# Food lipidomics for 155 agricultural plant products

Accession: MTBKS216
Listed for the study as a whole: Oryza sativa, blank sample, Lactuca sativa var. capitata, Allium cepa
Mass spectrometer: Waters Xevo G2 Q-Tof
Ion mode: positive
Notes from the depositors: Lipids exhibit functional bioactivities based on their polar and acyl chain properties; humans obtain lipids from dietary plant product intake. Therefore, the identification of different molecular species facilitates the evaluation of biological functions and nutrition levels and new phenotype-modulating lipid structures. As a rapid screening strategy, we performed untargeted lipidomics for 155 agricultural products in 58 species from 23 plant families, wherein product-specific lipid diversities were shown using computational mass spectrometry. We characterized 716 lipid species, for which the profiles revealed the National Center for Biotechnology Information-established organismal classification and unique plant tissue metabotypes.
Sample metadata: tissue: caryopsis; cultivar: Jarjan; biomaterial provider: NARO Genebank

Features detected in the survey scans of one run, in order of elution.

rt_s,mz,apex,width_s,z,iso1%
844,244.1580,8.3e2,2,-,-
844,304.1757,6.6e2,5,-,-
844,155.1106,1.2e3,2,-,-
844,193.1235,7.0e2,3,-,-
844,151.1031,6.3e2,3,-,-
844,103.9571,1.1e3,3,-,-
844,195.1343,9.4e2,2,-,-
844,288.1837,9.3e2,4,-,-
844,203.1275,9.1e2,2,-,-
844,213.1507,8.8e2,8,-,-
844,183.1388,7.9e2,2,-,-
844,197.1502,6.9e2,3,-,-
844,269.2503,6.8e2,2,-,-
844,215.1317,6.0e2,5,-,-
844,279.1608,9.5e2,5,-,-
844,127.0781,7.2e2,7,-,-
845,229.1462,1.5e3,2,-,-
845,197.1195,1.1e3,3,-,-
845,139.0772,8.6e2,2,-,-
845,391.2830,1.0e3,3,-,-
845,244.1550,8.0e2,3,-,-
845,255.1946,7.0e2,3,-,-
845,253.1514,6.2e2,2,-,-
845,153.0925,8.0e2,8,-,-
845,187.0977,6.6e2,6,-,-
846,287.1653,1.0e3,2,-,-
846,237.1515,6.4e2,4,-,-
846,179.1097,1.1e3,3,-,-
846,185.0835,6.8e2,9,-,-
846,195.1403,6.4e2,3,-,-
847,241.1123,6.5e2,2,-,-
847,228.1357,5.9e2,3,-,-
847,141.0963,7.7e2,2,-,-
847,229.1431,1.4e3,8,-,-
848,246.1707,9.4e2,5,-,-
848,181.1222,7.7e2,3,-,-
848,197.1152,7.7e2,4,-,-
848,279.1568,7.0e2,2,-,-
848,149.0243,6.8e2,4,-,-
848,262.1664,6.6e2,1,-,-
